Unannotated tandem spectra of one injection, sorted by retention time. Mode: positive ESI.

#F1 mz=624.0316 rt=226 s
393.970[3]
413.976[2]
455.986[3]
475.992[4]
477.987[5]
540.005[11]
558.014[5]
622.029[100]
624.032[2]

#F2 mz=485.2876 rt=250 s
209.137[28]
227.139[29]
319.241[48]
337.254[66]
412.283[100]
413.281[65]
470.290[42]

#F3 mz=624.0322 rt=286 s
393.969[4]
415.970[2]
455.986[3]
475.993[3]
477.988[5]
540.005[11]
558.014[5]
622.028[100]

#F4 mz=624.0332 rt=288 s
331.953[2]
393.970[5]
413.975[3]
415.974[2]
455.986[4]
475.993[3]
477.989[6]
540.005[17]
558.016[4]
622.029[100]
624.032[3]

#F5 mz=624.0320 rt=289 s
331.953[2]
393.969[3]
415.974[2]
455.986[4]
475.992[3]
477.988[5]
540.004[12]
558.015[4]
622.029[100]
624.031[3]

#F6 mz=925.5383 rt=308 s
437.192[100]
438.196[24]
439.198[7]
565.970[2]
677.971[3]
789.991[2]
922.006[19]
923.015[9]

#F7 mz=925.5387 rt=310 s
437.193[100]
438.195[27]
439.192[7]
453.945[5]
565.965[9]
677.976[9]
789.987[15]
922.007[70]
923.010[31]
924.010[11]

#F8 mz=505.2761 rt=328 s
447.266[4]
505.276[100]

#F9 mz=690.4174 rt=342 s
133.089[14]
144.075[12]
147.081[11]
155.070[7]
166.092[7]
177.113[8]
199.095[9]
214.121[7]
217.159[6]
221.138[5]
232.089[6]
243.117[14]
265.163[7]
287.147[17]
331.175[8]
419.225[7]
463.247[9]
481.266[6]
507.279[6]
523.277[7]
525.287[7]
569.316[6]
610.371[6]
613.335[10]
657.368[11]
658.370[6]
690.412[100]

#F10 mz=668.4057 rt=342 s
133.086[17]
166.089[14]
171.065[6]
177.112[14]
199.095[7]
200.100[9]
215.090[8]
217.157[18]
218.157[7]
221.141[6]
243.121[8]
257.141[9]
261.220[6]
271.153[7]
287.147[11]
331.173[6]
347.170[6]
391.190[6]
435.218[8]
463.253[12]
481.261[8]
523.264[7]
525.279[8]
569.310[13]
570.316[9]
613.338[6]
657.363[8]
668.400[100]

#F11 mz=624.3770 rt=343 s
289.942[2]
331.953[2]
351.958[2]
393.970[5]
413.976[4]
415.973[4]
455.986[4]
475.991[5]
477.988[7]
540.004[18]
558.014[5]
622.028[100]
624.375[8]

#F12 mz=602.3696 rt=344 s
124.077[6]
131.073[5]
133.086[13]
144.076[6]
147.083[7]
166.093[9]
171.063[7]
177.112[21]
199.093[6]
215.096[7]
217.158[6]
243.119[10]
259.117[7]
287.145[6]
331.168[6]
393.210[9]
479.239[5]
481.259[6]
525.288[9]
569.309[11]
602.361[100]

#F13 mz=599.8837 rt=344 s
133.086[100]
144.077[36]
147.085[65]
155.070[42]
155.100[51]
199.093[50]
217.158[50]
221.140[41]
331.168[62]
391.191[38]
437.234[50]
481.262[66]
482.263[40]
569.311[45]

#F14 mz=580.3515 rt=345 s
112.049[5]
133.087[10]
155.069[7]
156.075[5]
171.062[6]
177.116[7]
243.120[5]
271.156[8]
437.234[12]
481.261[12]
491.304[5]
525.287[17]
569.307[8]
577.843[7]
580.347[100]

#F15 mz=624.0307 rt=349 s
393.970[5]
413.976[2]
415.972[2]
455.986[4]
475.993[5]
477.987[6]
540.005[14]
541.005[2]
558.017[5]
622.029[100]
624.032[3]

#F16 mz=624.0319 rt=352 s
331.953[2]
393.970[5]
413.977[3]
415.970[3]
455.987[3]
475.993[3]
477.987[5]
540.005[14]
558.014[5]
622.028[100]
624.031[3]

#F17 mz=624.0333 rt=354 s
331.955[2]
393.971[6]
413.978[2]
415.973[3]
455.987[4]
475.993[4]
477.987[6]
540.006[15]
541.007[2]
558.016[6]
622.029[100]
624.032[2]

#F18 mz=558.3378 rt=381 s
102.068[5]
121.066[5]
133.088[12]
135.082[5]
144.076[17]
147.081[5]
149.101[4]
165.090[4]
166.091[6]
177.114[6]
191.144[4]
205.159[4]
235.171[5]
375.196[4]
433.259[6]
555.334[7]
555.825[5]
558.336[100]

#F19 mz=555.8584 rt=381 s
121.065[50]
133.087[100]
135.082[30]
144.077[70]
165.091[74]
166.091[57]
177.112[95]
178.117[26]
191.144[32]
204.111[26]
235.169[43]
239.146[23]
477.277[37]
521.309[25]
522.319[23]
523.299[24]
552.365[33]
553.361[29]
554.356[23]

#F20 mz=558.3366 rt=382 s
121.066[10]
133.087[5]
135.081[4]
144.074[6]
147.081[6]
165.091[6]
166.092[10]
177.113[5]
188.103[5]
191.143[9]
210.117[4]
331.168[5]
435.212[4]
555.828[8]
558.336[100]

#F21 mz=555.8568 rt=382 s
121.065[86]
133.087[51]
135.082[49]
144.078[71]
147.081[83]
165.090[66]
166.091[80]
177.113[81]
188.103[63]
191.145[100]
199.090[47]
209.119[51]
210.112[69]
221.140[32]
232.129[41]
235.167[32]
375.200[37]
407.200[34]
478.279[32]
521.305[38]
553.360[45]

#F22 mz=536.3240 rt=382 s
121.065[5]
133.088[4]
144.080[2]
146.097[2]
147.080[2]
149.092[2]
165.091[4]
166.091[3]
177.113[3]
191.145[3]
209.114[2]
221.142[2]
235.172[4]
254.146[2]
363.177[2]
477.280[2]
521.302[2]
533.816[5]
536.323[100]

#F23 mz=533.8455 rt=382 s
121.066[89]
133.087[100]
135.087[30]
144.078[54]
147.081[53]
149.096[23]
165.094[57]
166.092[73]
177.112[43]
191.144[36]
209.118[33]
232.135[32]
235.167[38]
261.157[41]
283.177[31]
433.257[30]
521.310[39]
525.284[24]

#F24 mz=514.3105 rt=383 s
121.065[8]
124.081[2]
133.086[3]
135.078[2]
144.079[5]
147.081[4]
165.094[3]
166.090[5]
177.112[4]
178.116[2]
191.143[3]
226.117[2]
235.166[4]
243.120[3]
287.143[3]
331.174[2]
375.193[2]
433.257[3]
477.274[2]
479.273[3]
511.305[4]
511.801[5]
512.299[2]
514.310[100]

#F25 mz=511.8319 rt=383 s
102.068[33]
121.066[83]
133.086[72]
144.078[100]
147.082[29]
149.098[43]
165.090[63]
166.091[78]
177.111[70]
191.145[30]
204.105[28]
210.122[43]
221.139[28]
226.117[28]
235.169[49]
331.180[23]
433.248[27]
477.277[33]
479.280[30]
509.339[27]

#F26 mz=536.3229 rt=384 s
121.070[6]
133.087[7]
144.077[5]
165.090[5]
166.088[6]
188.103[7]
191.144[4]
226.119[6]
407.207[5]
433.261[4]
477.282[4]
533.309[4]
533.810[5]
534.320[7]
536.324[100]

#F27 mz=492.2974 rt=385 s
121.067[6]
133.087[5]
144.075[2]
147.082[4]
165.089[5]
166.089[6]
177.112[3]
188.101[3]
191.142[5]
235.168[3]
287.149[3]
331.181[2]
477.277[2]
489.290[5]
489.792[5]
490.288[2]
492.297[100]

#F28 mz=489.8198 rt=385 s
121.065[72]
133.087[100]
144.075[73]
147.083[58]
165.092[62]
166.091[49]
177.112[77]
191.145[79]
209.116[41]
210.118[64]
221.137[77]
232.132[38]
235.169[63]
375.193[48]
451.230[63]
477.284[38]

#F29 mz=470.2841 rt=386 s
121.065[5]
133.086[5]
144.078[3]
155.104[3]
165.092[3]
166.092[2]
177.112[3]
188.105[3]
199.091[2]
210.113[3]
235.170[5]
435.240[3]
435.751[4]
467.775[5]
470.284[100]

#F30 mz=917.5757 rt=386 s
171.063[1]
214.124[1]
235.173[2]
287.147[2]
306.249[2]
463.250[1]
789.983[3]
917.578[100]

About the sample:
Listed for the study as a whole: Blanks, Standards, Soil
Sample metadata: material: soil
Study: 3D Nightshades Soils, Blanks, Standards
MassIVE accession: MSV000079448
